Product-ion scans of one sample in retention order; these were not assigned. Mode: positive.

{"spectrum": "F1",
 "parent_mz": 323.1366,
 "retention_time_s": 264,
 "masses": [130.977, 148.990, 167.007, 187.009, 205.017, 233.016, 251.110, 252.112, 323.135],
 "heights": [10, 4, 3, 3, 5, 4, 21, 5, 100]}

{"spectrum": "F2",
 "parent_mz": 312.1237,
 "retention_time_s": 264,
 "masses": [140.026, 167.039, 168.043, 181.057, 185.052, 186.055, 194.052, 195.036, 213.049, 214.052, 248.103, 249.106, 266.115, 267.118, 312.123],
 "heights": [3, 56, 7, 5, 100, 12, 3, 9, 28, 4, 14, 2, 53, 6, 2]}

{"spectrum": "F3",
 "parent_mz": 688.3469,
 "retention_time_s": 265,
 "masses": [70.032, 86.065, 116.043, 120.055, 183.130, 184.132, 211.127, 212.131, 229.139, 250.048, 263.126, 268.058, 269.063, 326.197, 327.200, 335.141, 336.144, 337.153, 363.137, 364.137, 460.193, 461.202, 573.280, 579.276],
 "heights": [4, 2, 10, 2, 66, 8, 47, 5, 11, 5, 3, 28, 5, 19, 4, 100, 20, 2, 55, 13, 12, 4, 2, 5]}

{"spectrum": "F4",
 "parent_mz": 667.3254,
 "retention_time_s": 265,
 "masses": [70.031, 72.047, 86.068, 116.048, 120.055, 126.030, 129.076, 167.001, 183.131, 195.098, 213.051, 215.125, 229.141, 245.112, 263.131, 264.098, 265.101, 279.159, 280.130, 292.096, 293.098, 295.152, 296.154, 309.135, 326.203, 360.185, 365.175, 376.213, 392.211, 417.222, 473.272, 474.270, 539.260, 567.321, 665.398],
 "heights": [12, 5, 7, 6, 6, 7, 7, 7, 8, 6, 6, 6, 20, 12, 19, 100, 21, 12, 7, 93, 22, 50, 10, 6, 8, 14, 5, 18, 14, 6, 46, 14, 5, 5, 7]}

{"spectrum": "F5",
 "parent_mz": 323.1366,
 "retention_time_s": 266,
 "masses": [70.033, 113.036, 115.010, 130.977, 148.988, 187.008, 205.016, 251.112, 321.199, 323.136],
 "heights": [5, 2, 2, 5, 2, 3, 5, 34, 3, 100]}

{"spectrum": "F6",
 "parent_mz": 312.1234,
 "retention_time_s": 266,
 "masses": [70.031, 120.055, 130.976, 140.027, 167.039, 168.042, 181.058, 185.052, 186.055, 195.038, 205.020, 213.049, 214.053, 248.103, 249.108, 266.116, 267.119],
 "heights": [2, 3, 5, 4, 58, 10, 5, 100, 12, 10, 7, 29, 6, 19, 3, 52, 8]}

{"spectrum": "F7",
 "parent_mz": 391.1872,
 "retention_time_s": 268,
 "masses": [126.996, 154.994, 165.069, 170.990, 179.034, 181.049, 195.029, 195.065, 211.061, 212.065, 227.058, 303.092, 318.118, 319.121, 335.122, 336.125, 359.160, 360.163, 361.162, 374.183, 375.187, 376.184, 391.187],
 "heights": [2, 5, 2, 2, 2, 4, 3, 3, 28, 4, 8, 4, 10, 2, 19, 5, 40, 11, 3, 85, 23, 6, 100]}

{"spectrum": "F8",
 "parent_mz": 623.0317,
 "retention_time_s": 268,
 "masses": [287.935, 289.933, 290.914, 331.943, 351.953, 353.947, 393.964, 395.961, 413.169, 413.970, 415.967, 455.982, 457.980, 475.989, 477.985, 540.004, 541.008, 558.015, 623.031],
 "heights": [4, 6, 4, 10, 7, 5, 21, 4, 5, 12, 11, 18, 6, 20, 38, 100, 10, 30, 97]}

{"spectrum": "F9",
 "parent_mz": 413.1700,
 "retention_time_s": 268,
 "masses": [70.031, 95.024, 119.062, 130.973, 148.993, 153.077, 154.991, 165.067, 167.038, 171.037, 181.053, 185.051, 186.052, 187.007, 195.039, 207.051, 213.049, 214.040, 223.034, 245.059, 248.104, 265.097, 266.115, 267.119, 268.115, 294.109, 295.111, 319.148, 391.182, 411.255, 413.169],
 "heights": [4, 2, 2, 3, 2, 3, 3, 2, 8, 4, 3, 24, 2, 2, 5, 2, 13, 4, 3, 2, 12, 2, 86, 13, 2, 6, 2, 2, 5, 3, 100]}

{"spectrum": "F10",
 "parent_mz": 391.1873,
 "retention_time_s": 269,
 "masses": [126.996, 147.059, 152.978, 154.994, 165.069, 167.031, 179.033, 181.049, 195.028, 195.065, 210.052, 211.061, 212.065, 227.058, 279.057, 303.094, 318.119, 319.122, 335.121, 336.124, 359.160, 360.163, 361.160, 374.183, 375.187, 376.183, 391.187],
 "heights": [2, 3, 2, 6, 2, 2, 2, 3, 3, 3, 2, 30, 4, 7, 2, 4, 11, 3, 19, 5, 43, 13, 3, 84, 22, 5, 100]}

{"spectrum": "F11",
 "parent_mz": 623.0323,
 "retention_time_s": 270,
 "masses": [125.967, 287.934, 289.931, 291.926, 331.944, 351.951, 353.947, 393.964, 413.971, 415.967, 455.983, 457.979, 475.990, 477.986, 540.004, 541.007, 558.015, 623.031],
 "heights": [4, 4, 6, 4, 11, 7, 5, 20, 14, 12, 17, 5, 21, 34, 92, 8, 30, 100]}

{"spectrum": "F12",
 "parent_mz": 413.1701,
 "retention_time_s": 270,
 "masses": [86.068, 110.043, 119.059, 130.977, 144.058, 148.990, 153.081, 171.046, 185.051, 186.054, 195.036, 213.050, 248.106, 266.116, 267.118, 298.166, 411.254, 413.170],
 "heights": [4, 5, 6, 12, 4, 4, 5, 4, 23, 5, 8, 15, 8, 100, 16, 4, 4, 76]}

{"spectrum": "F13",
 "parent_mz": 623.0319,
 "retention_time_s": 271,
 "masses": [125.967, 269.925, 287.935, 289.931, 290.916, 291.926, 331.945, 333.941, 351.953, 353.947, 373.957, 393.964, 395.961, 413.971, 415.966, 455.982, 457.978, 475.990, 477.986, 540.004, 541.006, 558.014, 623.032],
 "heights": [4, 5, 4, 5, 4, 4, 14, 4, 9, 6, 5, 23, 4, 14, 15, 18, 7, 21, 41, 100, 10, 33, 98]}

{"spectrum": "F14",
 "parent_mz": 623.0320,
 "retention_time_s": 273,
 "masses": [289.930, 331.944, 351.952, 353.945, 393.964, 413.971, 415.965, 455.983, 457.977, 475.989, 477.986, 540.004, 541.007, 558.015, 623.031],
 "heights": [5, 13, 7, 5, 19, 14, 13, 18, 5, 19, 34, 99, 9, 31, 100]}

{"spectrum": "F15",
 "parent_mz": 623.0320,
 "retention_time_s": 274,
 "masses": [289.930, 331.945, 351.951, 353.946, 393.964, 413.970, 415.967, 455.984, 457.979, 475.991, 477.985, 478.982, 540.004, 541.006, 558.014, 623.032],
 "heights": [5, 11, 7, 5, 19, 13, 13, 18, 6, 21, 38, 4, 100, 10, 30, 98]}

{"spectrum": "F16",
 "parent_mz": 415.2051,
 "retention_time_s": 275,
 "masses": [91.024, 107.058, 119.060, 120.063, 133.040, 135.055, 375.190],
 "heights": [6, 9, 100, 12, 4, 11, 3]}

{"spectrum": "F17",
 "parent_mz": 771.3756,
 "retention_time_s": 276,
 "masses": [397.174, 398.177, 399.175, 415.185, 416.188, 590.272, 590.773],
 "heights": [100, 25, 7, 22, 5, 4, 2]}

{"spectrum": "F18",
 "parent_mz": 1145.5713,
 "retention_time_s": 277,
 "masses": [397.174, 398.178, 399.175, 415.185, 416.189, 771.375, 772.378],
 "heights": [100, 23, 7, 22, 5, 8, 4]}

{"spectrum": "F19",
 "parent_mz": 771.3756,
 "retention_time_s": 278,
 "masses": [397.174, 398.177, 399.175, 415.185, 416.189],
 "heights": [100, 26, 7, 22, 5]}

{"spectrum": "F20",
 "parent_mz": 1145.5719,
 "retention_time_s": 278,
 "masses": [397.174, 398.178, 399.175, 415.185, 416.189, 771.374, 772.377],
 "heights": [100, 22, 6, 22, 5, 7, 3]}

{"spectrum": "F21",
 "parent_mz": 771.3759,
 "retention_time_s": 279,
 "masses": [123.017, 148.990, 183.133, 197.109, 245.112, 297.171, 397.128, 397.175, 398.176, 398.227, 399.175, 399.247, 415.186, 416.191, 417.179],
 "heights": [3, 3, 2, 3, 4, 2, 4, 100, 27, 3, 7, 4, 20, 8, 3]}

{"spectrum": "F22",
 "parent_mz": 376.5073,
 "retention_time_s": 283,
 "masses": [110.051, 130.977, 148.989, 154.992, 167.000, 211.061, 223.032, 294.112, 319.125, 343.165, 344.169, 358.138, 358.188, 359.192, 360.185],
 "heights": [4, 23, 16, 5, 7, 21, 8, 5, 21, 27, 8, 4, 100, 20, 7]}

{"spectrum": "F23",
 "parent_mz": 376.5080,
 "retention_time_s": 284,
 "masses": [130.977, 148.990, 166.957, 167.002, 167.048, 171.043, 195.063, 211.060, 213.062, 223.030, 302.122, 319.126, 341.125, 343.162, 344.168, 351.089, 358.188, 359.191, 360.202],
 "heights": [19, 18, 6, 13, 7, 7, 5, 25, 5, 5, 6, 6, 4, 23, 5, 4, 100, 20, 4]}

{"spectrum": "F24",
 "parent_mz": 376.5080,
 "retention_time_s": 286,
 "masses": [130.978, 148.991, 167.002, 211.061, 223.032, 317.204, 319.123, 343.164, 358.186, 359.191, 360.188],
 "heights": [23, 19, 15, 35, 22, 7, 20, 31, 100, 24, 10]}

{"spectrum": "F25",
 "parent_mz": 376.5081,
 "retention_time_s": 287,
 "masses": [112.963, 130.976, 148.990, 154.994, 167.001, 211.062, 212.067, 223.034, 255.218, 302.123, 317.162, 318.194, 319.127, 343.163, 344.164, 357.175, 358.189, 359.190, 360.193, 374.320],
 "heights": [8, 38, 28, 11, 11, 28, 9, 17, 19, 10, 6, 5, 18, 25, 7, 6, 100, 20, 5, 9]}

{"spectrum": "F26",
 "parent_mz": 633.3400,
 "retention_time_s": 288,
 "masses": [116.043, 183.130, 185.050, 211.126, 229.140, 280.132, 281.136, 308.129, 309.131, 326.200, 327.201],
 "heights": [3, 11, 3, 12, 4, 100, 18, 61, 17, 13, 3]}

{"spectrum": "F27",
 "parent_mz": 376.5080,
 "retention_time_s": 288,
 "masses": [130.976, 148.991, 167.000, 211.062, 223.035, 255.218, 256.221, 319.124, 343.164, 358.188, 359.188, 360.190, 374.317],
 "heights": [4, 4, 2, 6, 3, 100, 16, 3, 5, 22, 4, 3, 13]}

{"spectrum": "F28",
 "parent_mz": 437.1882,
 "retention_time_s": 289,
 "masses": [70.033, 148.988, 167.038, 171.040, 185.051, 186.054, 195.039, 212.065, 213.049, 262.125, 280.132, 281.135, 308.133, 326.202, 397.176, 415.184, 435.261, 437.187],
 "heights": [3, 2, 6, 3, 16, 2, 4, 18, 14, 6, 100, 14, 4, 2, 9, 3, 2, 21]}

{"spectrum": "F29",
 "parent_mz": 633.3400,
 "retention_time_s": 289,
 "masses": [148.989, 183.132, 211.125, 213.049, 229.140, 280.132, 281.136, 308.129, 309.129, 320.245, 326.195, 327.197, 553.469, 630.366],
 "heights": [4, 11, 6, 6, 7, 100, 21, 44, 9, 4, 7, 4, 6, 4]}

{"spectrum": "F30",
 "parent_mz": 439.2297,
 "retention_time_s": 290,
 "masses": [140.041, 167.036, 171.044, 185.053, 186.055, 195.036, 212.063, 213.049, 214.053, 262.125, 263.120, 280.132, 281.135, 282.137, 303.108, 308.128, 397.174, 398.174, 437.187],
 "heights": [2, 3, 2, 19, 3, 4, 15, 12, 4, 5, 3, 100, 22, 2, 2, 6, 9, 2, 25]}

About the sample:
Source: Roseomonas sp.
Mass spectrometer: impact HD
Material: culture extract of skin isolate
Setting: human skin isolate
Extract: SPE HLB, 100% MeOH elution
Medium: TSB
Title: Human Skin Microbiome Isolates
